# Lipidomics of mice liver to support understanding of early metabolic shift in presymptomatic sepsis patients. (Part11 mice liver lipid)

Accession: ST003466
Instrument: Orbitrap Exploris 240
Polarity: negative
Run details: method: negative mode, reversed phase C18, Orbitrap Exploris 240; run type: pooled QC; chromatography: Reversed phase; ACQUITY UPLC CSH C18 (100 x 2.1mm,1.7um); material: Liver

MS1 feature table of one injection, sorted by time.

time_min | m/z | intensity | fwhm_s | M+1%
5.31 | 890.059 | 7.0e5 | 6 | -
5.31 | 883.028 | 6.3e5 | 6 | -
5.31 | 570.846 | 2.7e5 | 50 | -
5.32 | 771.517 | 7.3e5 | 6 | 60
5.34 | 828.479 | 3.4e5 | 5 | -
5.34 | 958.436 | 1.6e5 | 3 | -
5.35 | 799.140 | 5.7e5 | 15 | 73
5.35 | 978.501 | 1.4e5 | 5 | -
5.36 | 898.559 | 8.9e5 | 7 | 62
5.36 | 729.178 | 5.8e5 | 8 | 68
5.37 | 906.128 | 1.8e5 | 5 | 74
5.38 | 761.495 | 2.0e5 | 7 | -
5.39 | 795.166 | 1.6e5 | 15 | 64
5.40 | 1028.049 | 4.6e5 | 6 | 75
5.40 | 863.157 | 4.4e5 | 6 | 75
5.40 | 952.139 | 3.3e5 | 5 | -
5.40 | 857.180 | 1.8e5 | 14 | -
5.40 | 1038.078 | 1.7e5 | 5 | 63
5.40 | 882.080 | 1.6e5 | 3 | -
5.41 | 929.132 | 1.5e6 | 5 | 77
5.41 | 956.151 | 1.2e6 | 6 | 81
5.41 | 832.099 | 1.2e6 | 6 | -
5.41 | 785.180 | 9.8e5 | 5 | 67
5.41 | 834.097 | 8.8e5 | 6 | -
5.41 | 297.047 | 4.2e5 | 6 | 31
5.41 | 877.149 | 4.0e5 | 5 | 48
5.41 | 760.491 | 3.8e5 | 7 | -
5.41 | 939.161 | 3.8e5 | 5 | 71
5.41 | 1020.018 | 3.6e5 | 6 | 77
5.41 | 842.127 | 3.3e5 | 6 | 74
5.41 | 741.213 | 3.1e5 | 5 | 61
5.41 | 1419.378 | 2.7e5 | 5 | 133
5.41 | 981.126 | 2.1e5 | 6 | 76
5.41 | 829.185 | 1.6e5 | 6 | -
5.41 | 1438.302 | 1.6e5 | 4 | 113
5.41 | 820.071 | 1.5e5 | 8 | -
5.41 | 985.049 | 1.5e5 | 6 | 65
5.42 | 1007.148 | 1.3e6 | 6 | 86
5.42 | 814.041 | 8.7e5 | 6 | 54
5.42 | 812.041 | 6.9e5 | 6 | 52
5.42 | 827.226 | 3.6e5 | 6 | 63
5.42 | 1018.020 | 3.0e5 | 6 | 82
5.42 | 849.113 | 1.9e5 | 7 | 85
5.42 | 371.065 | 1.8e5 | 7 | 33
5.42 | 881.161 | 1.7e5 | 7 | -
5.42 | 793.170 | 1.6e5 | 7 | -
5.42 | 955.134 | 1.5e5 | 6 | -
5.42 | 984.050 | 1.5e5 | 5 | -
5.42 | 983.052 | 1.5e5 | 6 | -
5.43 | 872.051 | 1.9e5 | 6 | 68
5.44 | 461.116 | 1.6e5 | 10 | -
5.48 | 832.513 | 1.6e5 | 8 | -
5.51 | 925.505 | 7.2e5 | 6 | 53
5.51 | 892.084 | 3.3e5 | 11 | 76
5.51 | 902.114 | 2.6e5 | 5 | -
5.51 | 893.007 | 1.6e5 | 7 | 87
5.52 | 909.090 | 4.0e5 | 6 | -
5.52 | 810.132 | 3.8e5 | 5 | -
5.52 | 671.099 | 3.2e5 | 5 | -
5.52 | 993.492 | 2.7e5 | 6 | 53
5.52 | 876.037 | 2.4e5 | 6 | 60
5.52 | 672.100 | 2.2e5 | 5 | 56
5.52 | 901.037 | 1.9e5 | 6 | 73
5.52 | 938.042 | 1.7e5 | 5 | 93
5.52 | 886.055 | 1.5e5 | 8 | 53
5.52 | 977.462 | 1.4e5 | 7 | -
5.53 | 789.144 | 1.5e6 | 5 | 68
5.53 | 888.061 | 1.5e6 | 5 | 66
5.53 | 831.112 | 8.2e5 | 5 | -
5.53 | 833.035 | 6.2e5 | 7 | 67
5.53 | 954.125 | 4.5e5 | 7 | -
5.53 | 987.475 | 4.2e5 | 6 | 49
5.53 | 811.127 | 3.9e5 | 5 | 73
5.53 | 910.089 | 3.7e5 | 5 | 88
5.53 | 798.528 | 3.3e5 | 6 | 57
5.53 | 802.122 | 3.1e5 | 6 | -
5.53 | 653.087 | 2.9e5 | 6 | 53
5.53 | 903.114 | 2.5e5 | 6 | 83
5.53 | 1055.462 | 2.4e5 | 6 | 74
5.53 | 928.014 | 2.3e5 | 5 | 93
5.53 | 915.476 | 1.5e5 | 7 | 50
5.54 | 815.138 | 5.6e5 | 5 | 69
5.54 | 203.087 | 5.1e5 | 6 | -
5.54 | 201.071 | 2.0e5 | 5 | -
5.54 | 927.093 | 1.8e5 | 6 | 85
5.54 | 841.031 | 1.6e5 | 5 | 65
5.54 | 1487.281 | 1.5e5 | 4 | 143
5.55 | 891.008 | 1.8e5 | 7 | 83
5.60 | 221.842 | 2.1e5 | 31 | -
5.61 | 736.492 | 8.7e5 | 7 | 52
5.61 | 205.840 | 1.5e5 | 7 | -
5.62 | 1030.048 | 8.9e5 | 6 | -
5.62 | 1020.018 | 4.4e5 | 6 | 68
5.62 | 1032.046 | 4.1e5 | 5 | -
5.62 | 219.845 | 3.5e5 | 31 | -
5.62 | 1018.020 | 3.0e5 | 7 | 94
5.62 | 885.197 | 2.6e5 | 5 | 71
5.62 | 884.054 | 2.2e5 | 9 | 64
5.63 | 1028.049 | 7.6e5 | 6 | 88
5.64 | 932.130 | 9.7e5 | 8 | -
